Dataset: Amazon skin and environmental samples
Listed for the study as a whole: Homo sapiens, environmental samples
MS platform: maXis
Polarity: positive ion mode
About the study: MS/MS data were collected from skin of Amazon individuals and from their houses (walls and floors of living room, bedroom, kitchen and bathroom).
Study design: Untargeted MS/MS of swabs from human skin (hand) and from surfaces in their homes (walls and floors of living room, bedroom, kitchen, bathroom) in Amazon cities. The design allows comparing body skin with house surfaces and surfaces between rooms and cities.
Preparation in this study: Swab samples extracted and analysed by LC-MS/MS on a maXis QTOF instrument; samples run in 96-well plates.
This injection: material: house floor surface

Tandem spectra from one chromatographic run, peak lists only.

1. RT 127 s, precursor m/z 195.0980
peak_mz    Height
---------------------
89.060     24
107.079    28
109.065    27
123.078    22
134.076    23
137.062    27
150.129    26
163.057    27
170.977    33
172.996    26
176.074    29
177.078    23
185.061    26
195.102    100

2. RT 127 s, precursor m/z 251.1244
peak_mz    Height
---------------------
85.063     19
153.056    17
159.061    21
161.066    18
174.070    18
188.037    24
193.048    17
199.060    20
215.148    22
220.101    18
221.043    16
223.040    18
223.102    16
251.128    100

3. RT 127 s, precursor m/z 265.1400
peak_mz    Height
---------------------
83.092     33
95.089     33
111.080    51
112.034    26
141.026    26
174.994    29
181.117    31
201.057    28
211.064    25
213.042    28
215.053    30
225.112    42
254.029    31
265.142    100

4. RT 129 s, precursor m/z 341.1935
peak_mz    Height
---------------------
158.055    33
159.099    30
161.101    30
167.075    26
181.081    100
183.100    88
184.094    26
185.072    26
197.074    34
206.083    40
216.105    26
223.138    29
232.082    32
233.109    28

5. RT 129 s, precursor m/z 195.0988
peak_mz    Height
---------------------
95.088     23
121.103    28
126.044    25
137.049    27
155.062    30
162.067    28
164.067    26
167.977    23
168.105    31
171.051    30
171.077    36
174.020    29
182.060    23
195.097    100

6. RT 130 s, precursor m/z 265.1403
peak_mz    Height
---------------------
99.078     37
127.075    36
149.017    31
149.132    35
193.070    40
200.066    32
205.085    38
211.010    35
221.024    40
229.114    35
241.152    33
244.143    33
249.152    34
265.140    100

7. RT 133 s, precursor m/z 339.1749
peak_mz    Height
---------------------
114.097    25
153.086    27
181.083    100
182.080    26
183.098    40
184.040    24
195.089    43
197.021    25
208.080    29
245.225    24
270.195    23
303.014    23
326.027    24
337.268    25

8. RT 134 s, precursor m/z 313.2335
peak_mz    Height
---------------------
99.082     18
121.101    23
149.020    18
151.044    18
155.109    26
181.083    39
199.105    19
206.029    22
206.097    20
222.085    18
237.054    17
255.079    17
281.053    18
313.231    100

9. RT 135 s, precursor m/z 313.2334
peak_mz    Height
---------------------
91.058     19
116.074    17
125.091    18
151.041    17
153.172    17
169.068    24
181.082    19
183.101    18
234.121    17
255.054    19
261.087    18
264.128    19
285.097    18
313.231    100

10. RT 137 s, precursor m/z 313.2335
peak_mz    Height
---------------------
91.052     16
95.082     15
111.079    16
141.085    15
160.063    17
178.983    17
183.100    16
185.085    17
217.074    16
217.197    16
231.180    16
291.087    19
295.106    17
313.233    100

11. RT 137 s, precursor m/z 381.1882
peak_mz    Height
---------------------
105.062    21
108.085    19
181.084    49
195.066    18
199.099    20
209.093    18
218.115    23
223.091    100
225.105    35
244.140    20
271.117    25
294.154    20
362.150    19
363.310    18

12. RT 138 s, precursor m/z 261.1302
peak_mz    Height
---------------------
100.038    20
102.092    20
113.056    18
126.055    23
139.041    18
143.108    21
167.070    18
181.098    23
207.096    21
222.076    19
232.072    22
251.081    37
259.148    21
261.127    100

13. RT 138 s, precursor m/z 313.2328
peak_mz    Height
---------------------
99.044     22
119.083    19
133.095    21
151.034    21
151.082    22
156.109    19
182.087    27
199.105    22
204.084    19
229.144    23
270.067    19
286.095    22
295.161    27
313.234    100

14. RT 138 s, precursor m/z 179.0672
peak_mz    Height
---------------------
99.083     26
105.028    31
119.038    28
122.070    25
133.061    25
137.130    14
139.074    20
148.058    49
153.019    33
160.070    32
161.058    28
161.111    17
170.075    37
179.063    100

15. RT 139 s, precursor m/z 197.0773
peak_mz    Height
---------------------
95.043     28
101.956    27
109.096    23
110.963    23
123.040    28
134.095    34
140.044    22
152.042    23
164.982    28
180.102    25
181.055    24
181.080    35
183.065    27
197.079    100

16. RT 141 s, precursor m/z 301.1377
peak_mz    Height
---------------------
89.060     42
113.061    52
137.057    100
177.012    42
193.122    39
211.086    41
215.060    41
224.056    37
230.084    41
257.052    47
259.059    42
268.072    45
286.152    39
301.140    53

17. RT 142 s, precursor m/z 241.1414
peak_mz    Height
---------------------
119.085    23
127.082    22
137.065    23
137.097    21
147.116    21
154.024    22
163.047    20
165.039    25
183.101    38
187.046    20
223.094    29
224.149    22
229.081    22
241.138    100

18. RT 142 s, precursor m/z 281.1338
peak_mz    Height
---------------------
86.058     36
95.088     27
99.044     24
123.084    50
135.084    24
157.126    26
201.068    27
223.132    52
223.153    33
249.173    27
252.129    24
273.045    26
279.120    24
281.134    100

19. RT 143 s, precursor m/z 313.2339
peak_mz    Height
---------------------
103.039    25
122.111    23
123.042    17
137.058    20
151.039    20
168.033    17
169.062    19
182.075    19
271.048    18
277.177    18
279.124    29
295.125    28
311.143    18
313.234    100

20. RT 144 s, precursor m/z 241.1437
peak_mz    Height
---------------------
85.063     32
89.060     32
123.081    43
123.113    30
143.105    42
171.085    31
180.049    31
190.068    30
193.045    31
196.095    30
205.124    38
218.043    36
225.090    32
241.142    100

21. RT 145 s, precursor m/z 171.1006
peak_mz    Height
---------------------
85.074     26
95.048     30
95.084     27
110.033    29
111.087    27
112.116    28
125.098    59
130.094    27
135.080    41
137.069    28
137.102    26
143.108    35
153.092    35
171.100    100

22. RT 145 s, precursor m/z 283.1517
peak_mz    Height
---------------------
95.052     17
97.067     17
127.077    15
151.039    15
161.071    15
196.054    19
199.060    14
223.092    25
231.144    15
254.223    16
255.089    15
265.140    28
267.159    15
283.149    100

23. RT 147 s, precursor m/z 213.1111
peak_mz    Height
---------------------
85.061     57
116.969    65
122.063    66
125.102    61
143.007    58
143.076    67
150.036    58
153.098    64
163.079    59
169.078    100
169.096    56
195.100    100
197.113    65
213.110    85

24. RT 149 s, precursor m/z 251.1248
peak_mz    Height
---------------------
95.083     11
109.064    9
143.071    9
151.112    10
156.168    11
173.095    8
173.127    8
177.078    10
205.114    9
208.091    9
210.075    8
216.117    9
232.136    10
251.122    100

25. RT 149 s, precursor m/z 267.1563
peak_mz    Height
---------------------
83.049     14
87.045     24
142.100    23
153.088    15
164.080    15
191.108    22
207.130    20
209.118    18
217.047    15
238.144    15
249.111    24
249.151    17
261.074    15
267.158    100

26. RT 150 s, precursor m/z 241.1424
peak_mz    Height
---------------------
101.061    26
107.083    32
125.096    43
149.092    26
165.085    26
167.070    29
179.107    30
187.107    32
195.101    30
205.113    27
207.142    24
213.126    28
225.149    36
241.138    100

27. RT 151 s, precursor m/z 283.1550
peak_mz    Height
---------------------
83.047     12
89.059     18
95.053     24
95.083     14
133.084    35
163.052    12
167.109    12
177.113    27
188.091    14
223.132    15
259.025    14
265.092    12
265.139    17
283.151    100

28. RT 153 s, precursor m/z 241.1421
peak_mz    Height
---------------------
101.060    41
107.083    23
125.094    41
127.985    23
137.097    29
139.073    37
151.107    22
183.099    33
205.095    24
207.136    30
225.108    23
225.145    25
230.087    23
241.141    100

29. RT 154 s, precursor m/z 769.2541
peak_mz    Height
---------------------
97.069     6
123.044    17
139.038    23
140.043    9
165.053    13
181.047    10
185.079    19
207.064    13
212.130    6
249.149    6
291.087    100
292.088    21
317.126    10
347.130    5

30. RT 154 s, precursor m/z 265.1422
peak_mz    Height
---------------------
111.043    29
129.069    55
130.048    79
137.093    30
147.076    57
159.082    28
159.131    33
161.058    33
161.093    41
177.094    32
189.127    28
221.087    29
249.109    45
265.141    100

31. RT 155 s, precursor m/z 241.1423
peak_mz    Height
---------------------
99.042     34
123.043    33
153.093    26
163.111    32
165.091    49
167.106    30
177.039    25
189.129    33
207.099    40
207.134    28
223.098    30
223.130    42
229.084    27
241.141    100

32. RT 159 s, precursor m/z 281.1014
peak_mz    Height
---------------------
99.047     53
141.088    46
150.026    42
170.996    42
183.097    43
221.085    49
223.052    41
263.093    42
263.132    44
263.165    41
264.128    51
265.143    51
268.073    89
281.100    100

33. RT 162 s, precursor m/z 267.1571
peak_mz    Height
---------------------
99.043     12
139.111    9
151.034    7
160.123    7
191.105    9
194.057    8
194.085    7
203.078    8
221.169    8
231.137    12
249.112    49
249.144    22
250.112    11
267.156    100

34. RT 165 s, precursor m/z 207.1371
peak_mz    Height
---------------------
91.050     12
123.080    30
124.083    13
125.097    12
130.101    12
144.108    12
147.113    19
149.090    19
160.031    13
166.023    13
171.103    13
189.089    16
189.126    14
207.136    100

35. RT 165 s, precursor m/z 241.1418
peak_mz    Height
---------------------
86.104     22
101.060    34
107.083    21
109.102    17
125.057    21
149.093    31
165.091    20
167.101    24
181.106    17
205.087    19
205.119    34
207.137    44
225.146    27
241.141    100

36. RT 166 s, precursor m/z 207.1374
peak_mz    Height
---------------------
95.087     36
113.059    43
123.040    18
137.097    30
145.098    33
149.095    32
161.061    23
165.130    27
171.127    25
177.056    28
183.016    18
188.097    29
189.124    37
207.139    100

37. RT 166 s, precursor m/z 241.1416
peak_mz    Height
---------------------
97.065     50
99.044     48
135.078    35
139.074    40
141.022    28
143.104    35
149.098    41
163.106    33
165.086    37
166.098    35
181.089    28
207.135    41
223.133    60
241.141    100

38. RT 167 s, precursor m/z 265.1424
peak_mz    Height
---------------------
99.044     19
121.062    19
129.062    17
149.100    13
159.078    19
159.111    13
176.077    14
193.090    25
203.145    16
205.117    16
207.098    13
249.108    34
249.149    23
265.140    100

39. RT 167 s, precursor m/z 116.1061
peak_mz    Height
---------------------
88.076     6
97.026     6
97.067     15
116.106    100

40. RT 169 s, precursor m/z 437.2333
peak_mz    Height
---------------------
172.096    7
207.098    5
209.077    12
233.079    5
250.106    5
251.086    5
251.125    9
252.115    5
253.108    5
253.140    6
254.102    5
267.161    9
279.122    6
437.235    100

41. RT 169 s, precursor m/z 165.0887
peak_mz    Height
---------------------
93.072     23
95.045     16
109.059    15
109.074    23
122.109    18
123.076    26
123.115    18
124.083    23
129.069    20
133.063    19
143.052    24
147.042    26
147.114    25
165.086    100

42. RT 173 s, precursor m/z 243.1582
peak_mz    Height
---------------------
101.057    48
127.112    44
149.094    98
167.105    76
171.099    47
179.107    75
183.103    62
189.092    61
207.101    56
207.137    100
208.142    73
209.152    46
225.146    88
243.156    82

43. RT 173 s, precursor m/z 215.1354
peak_mz    Height
---------------------
97.068     14
99.052     14
107.083    23
109.103    25
110.110    16
125.097    18
137.098    26
154.121    17
155.104    25
172.132    31
173.085    33
179.106    18
197.128    24
215.137    100

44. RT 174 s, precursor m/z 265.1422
peak_mz    Height
---------------------
93.068     10
145.106    11
182.124    11
193.086    17
201.124    11
203.100    21
205.077    10
207.102    25
211.100    11
217.082    11
218.100    10
247.140    10
249.109    92
265.140    100

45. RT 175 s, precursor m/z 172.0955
peak_mz    Height
---------------------
83.085     38
87.042     33
93.070     29
99.045     26
107.083    34
110.104    23
112.120    23
120.035    21
125.090    31
131.046    24
153.089    54
153.106    22
155.107    34
172.097    100

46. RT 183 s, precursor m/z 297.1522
peak_mz    Height
---------------------
103.053    32
107.048    38
125.095    38
145.062    42
161.097    41
167.067    33
211.071    89
221.114    43
225.092    38
237.091    78
279.134    100
281.126    33
281.146    42
295.149    40

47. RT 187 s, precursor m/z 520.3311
peak_mz    Height
---------------------
89.059     16
133.086    40
177.112    30
181.042    12
219.099    50
220.068    28
238.080    19
265.160    12
267.152    25
307.109    42
307.149    17
503.304    96
504.303    30
520.331    100

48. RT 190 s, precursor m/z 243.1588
peak_mz    Height
---------------------
86.062     48
97.104     60
101.059    50
107.085    67
109.101    50
125.096    70
143.105    68
161.099    55
207.099    100
207.134    49
225.115    82
225.149    70
227.123    49
243.157    100

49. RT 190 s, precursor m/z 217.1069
peak_mz    Height
---------------------
95.081     100
111.042    68
121.066    85
126.057    48
135.047    50
155.103    92
158.083    70
169.081    46
173.085    77
173.116    77
181.119    92
199.073    60
201.091    63
201.111    48

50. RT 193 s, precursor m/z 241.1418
peak_mz    Height
---------------------
97.063     32
101.056    36
125.097    32
137.056    28
137.096    34
143.106    33
153.090    48
183.100    66
187.078    32
205.116    43
223.097    45
225.113    68
225.148    28
241.143    100

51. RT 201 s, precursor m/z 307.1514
peak_mz    Height
---------------------
107.087    6
111.082    7
127.078    6
209.154    7
217.095    8
220.069    11
234.076    6
235.108    12
238.077    10
289.144    9
289.181    8
291.155    6
305.144    7
307.151    100

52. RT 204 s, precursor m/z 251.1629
peak_mz    Height
---------------------
107.085    100
121.064    61
123.080    59
125.094    80
133.099    44
137.093    60
141.100    43
163.113    55
173.096    55
193.122    49
215.128    57
218.165    43
233.161    82
235.169    50

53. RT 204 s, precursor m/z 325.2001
peak_mz    Height
---------------------
121.067    16
125.096    15
135.084    19
153.091    14
169.036    15
180.102    19
209.152    22
211.090    15
245.109    14
307.152    14
308.189    18
309.204    17
323.184    23
325.198    100

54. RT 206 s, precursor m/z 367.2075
peak_mz    Height
---------------------
99.042     11
147.118    11
183.148    23
184.151    10
187.108    11
205.126    11
272.126    11
293.169    12
347.178    11
349.212    14
351.223    13
365.153    11
365.192    48
367.208    100

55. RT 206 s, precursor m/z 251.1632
peak_mz    Height
---------------------
119.088    91
127.120    55
147.113    69
153.095    60
167.110    100
169.125    67
175.107    60
187.143    62
193.121    64
195.078    57
201.075    55
213.042    55
249.104    57
249.146    55

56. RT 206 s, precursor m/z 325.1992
peak_mz    Height
---------------------
123.081    15
123.122    13
143.106    14
153.053    17
153.091    21
173.132    14
225.146    14
261.137    14
291.188    19
306.136    14
307.198    18
309.171    13
309.215    17
325.197    100

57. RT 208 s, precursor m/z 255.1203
peak_mz    Height
---------------------
95.051     12
97.063     13
169.089    11
195.103    16
203.185    11
209.118    14
215.174    11
219.153    15
219.173    11
227.132    12
236.169    13
237.124    15
237.144    23
255.122    100

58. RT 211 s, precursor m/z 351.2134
peak_mz    Height
---------------------
85.032     6
99.043     7
129.089    6
141.102    6
173.093    9
192.115    6
217.116    6
292.102    6
293.168    8
333.209    9
335.213    11
335.278    6
349.196    20
351.213    100

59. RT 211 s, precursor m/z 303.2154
peak_mz    Height
---------------------
97.065     100
122.074    51
153.126    89
155.106    66
181.124    72
201.122    78
209.112    71
226.118    58
237.186    77
249.188    68
267.195    92
285.170    58
285.204    91
303.214    75

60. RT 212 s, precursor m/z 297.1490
peak_mz    Height
---------------------
99.080     25
107.048    17
211.075    28
219.078    17
223.075    34
237.092    44
261.185    22
277.152    16
279.140    71
279.197    29
280.148    24
281.139    17
295.161    23
297.152    100

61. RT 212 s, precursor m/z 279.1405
peak_mz    Height
---------------------
95.047     26
133.099    26
147.083    28
149.023    35
205.091    44
223.076    42
226.094    30
235.139    30
251.100    22
261.096    22
261.181    28
267.089    34
277.132    22
279.142    100

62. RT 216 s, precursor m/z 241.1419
peak_mz    Height
---------------------
93.074     17
101.058    28
109.107    22
121.100    18
125.094    22
137.099    23
156.138    23
163.114    21
183.147    39
196.139    18
198.116    18
223.131    39
223.167    17
241.142    100

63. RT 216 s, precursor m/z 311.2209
peak_mz    Height
---------------------
99.044     71
109.064    52
123.083    58
137.094    59
143.108    60
155.106    100
165.127    55
171.116    51
193.157    72
211.165    63
275.199    80
293.168    51
295.135    58
309.170    61

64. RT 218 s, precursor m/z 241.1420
peak_mz    Height
---------------------
95.047     9
99.078     9
109.064    8
111.083    10
119.087    9
125.095    9
183.147    14
189.127    9
205.117    9
207.134    16
222.149    13
223.134    17
224.164    11
241.141    100

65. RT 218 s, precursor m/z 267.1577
peak_mz    Height
---------------------
93.069     12
95.085     14
101.060    25
111.076    12
125.094    13
139.110    12
147.069    12
163.111    13
165.088    13
191.104    11
209.119    22
249.107    15
249.148    21
267.155    100

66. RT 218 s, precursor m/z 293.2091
peak_mz    Height
---------------------
99.043     43
119.088    60
121.039    48
147.117    59
153.089    53
165.127    43
167.140    47
177.121    42
193.160    64
209.102    44
211.134    58
259.172    42
275.199    88
277.158    100

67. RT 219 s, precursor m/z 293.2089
peak_mz    Height
---------------------
83.079     40
95.085     38
121.101    40
123.122    42
155.105    37
165.069    33
165.128    38
175.150    40
211.136    38
216.143    36
275.200    44
276.194    40
277.155    64
293.208    100

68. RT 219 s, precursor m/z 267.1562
peak_mz    Height
---------------------
99.045     15
135.075    13
138.105    11
163.113    15
165.067    12
165.123    13
166.071    14
173.137    14
191.105    30
203.142    18
205.124    17
244.118    11
249.145    14
267.157    100

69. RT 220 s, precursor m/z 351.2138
peak_mz    Height
---------------------
99.047     6
105.066    5
135.078    5
153.094    5
167.104    7
171.100    5
191.103    7
293.144    5
333.198    5
334.200    6
335.180    5
349.158    5
349.196    10
351.212    100

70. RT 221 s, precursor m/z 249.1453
peak_mz    Height
---------------------
95.084     10
111.078    9
157.129    8
169.096    10
186.125    10
191.104    8
203.145    11
205.133    9
209.110    15
230.120    11
231.140    8
233.156    12
240.124    8
249.145    100

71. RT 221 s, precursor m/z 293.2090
peak_mz    Height
---------------------
95.087     65
107.086    68
109.067    56
141.091    66
159.116    54
165.090    100
165.127    58
193.156    63
211.138    53
257.189    64
275.198    61
276.203    99
277.146    63
277.183    54

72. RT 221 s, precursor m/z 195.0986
peak_mz    Height
---------------------
83.087     15
85.028     17
95.089     15
109.064    16
113.061    16
114.012    14
121.099    16
133.104    15
154.988    15
177.087    14
177.123    17
178.125    22
185.014    14
195.097    100

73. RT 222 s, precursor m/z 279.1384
peak_mz    Height
---------------------
107.051    85
111.080    68
139.115    37
149.024    75
159.119    32
187.111    27
211.078    67
213.091    32
232.169    100
233.183    38
237.090    56
260.130    29
262.139    48
263.161    44

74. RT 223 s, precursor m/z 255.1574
peak_mz    Height
---------------------
123.051    41
123.087    40
139.074    50
141.092    46
151.070    59
161.097    44
169.085    100
172.069    49
209.111    45
214.108    49
237.111    71
237.154    69
238.146    46
255.157    82

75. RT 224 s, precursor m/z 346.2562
peak_mz    Height
---------------------
95.085     50
101.024    28
107.085    33
170.106    25
173.120    32
179.100    26
199.094    24
211.132    32
227.121    27
309.204    26
311.224    31
313.195    33
329.227    32
346.257    100

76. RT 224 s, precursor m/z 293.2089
peak_mz    Height
---------------------
89.058     63
95.085     58
99.045     61
109.102    57
111.075    61
121.099    61
149.094    69
151.095    86
177.129    70
181.090    57
203.103    74
275.160    55
275.199    100
277.146    59

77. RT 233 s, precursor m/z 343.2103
peak_mz    Height
---------------------
85.065     30
95.087     46
125.092    32
143.105    38
153.087    31
155.104    29
157.081    37
157.144    31
166.061    30
173.110    29
291.190    39
309.203    39
325.134    37
343.209    100

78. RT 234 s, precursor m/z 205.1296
peak_mz    Height
---------------------
130.082    31
135.079    26
137.072    27
147.111    20
154.056    24
155.042    23
171.136    21
173.055    33
177.009    21
178.117    24
188.094    21
193.163    23
194.072    25
205.129    100

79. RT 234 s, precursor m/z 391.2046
peak_mz    Height
---------------------
183.099    10
191.105    13
213.115    14
221.109    13
223.090    13
227.134    10
235.133    11
245.138    15
333.159    21
373.194    17
375.249    10
389.192    14
389.249    100
391.207    80

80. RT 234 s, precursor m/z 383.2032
peak_mz    Height
---------------------
94.073     41
97.070     49
99.044     53
123.040    54
125.097    53
159.041    55
179.108    48
241.148    54
249.148    52
365.209    62
368.172    44
381.185    100
381.220    91
383.197    98

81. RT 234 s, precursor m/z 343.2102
peak_mz    Height
---------------------
99.044     52
109.064    100
127.112    53
153.092    64
171.103    57
181.084    55
207.134    50
229.153    69
255.101    56
291.190    93
325.150    65
325.207    83
341.201    50
343.207    77

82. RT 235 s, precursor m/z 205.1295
peak_mz    Height
---------------------
93.069     15
118.072    12
131.091    17
149.102    17
160.071    14
163.075    24
165.097    13
167.075    13
173.062    22
178.121    22
187.074    18
189.117    13
194.074    14
205.129    100

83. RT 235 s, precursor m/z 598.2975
peak_mz    Height
---------------------
139.010    9
160.136    10
184.073    100
185.077    10
193.119    10
258.165    11
265.138    11
293.124    9
307.165    9
321.164    13
353.189    10
595.363    12
596.350    12
598.296    72

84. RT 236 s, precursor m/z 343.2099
peak_mz    Height
---------------------
102.062    60
124.108    64
155.107    59
161.098    62
171.102    59
173.123    100
175.114    64
181.047    69
193.159    62
213.117    70
285.134    60
291.197    83
309.204    72
325.201    67

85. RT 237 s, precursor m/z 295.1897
peak_mz    Height
---------------------
95.085     82
107.086    91
111.082    76
123.081    85
133.096    100
135.114    75
149.131    93
191.107    79
209.116    76
212.168    87
261.152    98
277.173    84
279.194    87
295.187    83

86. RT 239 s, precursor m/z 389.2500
peak_mz    Height
---------------------
143.107    8
167.069    6
175.072    5
191.067    7
227.119    5
247.111    7
249.083    9
263.067    6
331.180    6
369.139    6
370.239    6
373.190    6
387.234    8
389.251    100

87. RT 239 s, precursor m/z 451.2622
peak_mz    Height
---------------------
89.060     11
125.094    15
184.067    11
193.085    12
221.117    13
227.128    19
245.082    13
245.135    23
251.126    11
279.117    14
413.220    12
433.256    18
449.255    33
451.268    100

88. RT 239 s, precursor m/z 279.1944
peak_mz    Height
---------------------
109.065    47
127.046    100
133.100    48
149.020    64
167.074    75
171.116    55
173.096    57
175.113    65
177.095    76
211.069    52
245.150    73
248.095    49
277.176    58
279.198    82

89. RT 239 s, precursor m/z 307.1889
peak_mz    Height
---------------------
107.083    35
127.078    36
151.107    60
183.102    55
185.096    38
193.083    35
227.142    46
262.214    38
287.167    35
289.176    54
290.211    100
291.197    50
291.254    49
307.187    56

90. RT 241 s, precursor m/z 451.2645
peak_mz    Height
---------------------
125.094    10
127.111    9
151.081    10
195.100    16
245.139    13
251.126    12
265.138    10
287.148    10
379.225    12
413.220    11
415.244    10
431.231    18
449.248    40
451.268    100

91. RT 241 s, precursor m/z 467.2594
peak_mz    Height
---------------------
121.102    51
171.108    67
177.113    53
223.135    52
235.123    54
252.123    63
286.108    54
295.149    53
305.168    52
413.231    59
447.250    68
449.247    100
465.250    96
465.265    87
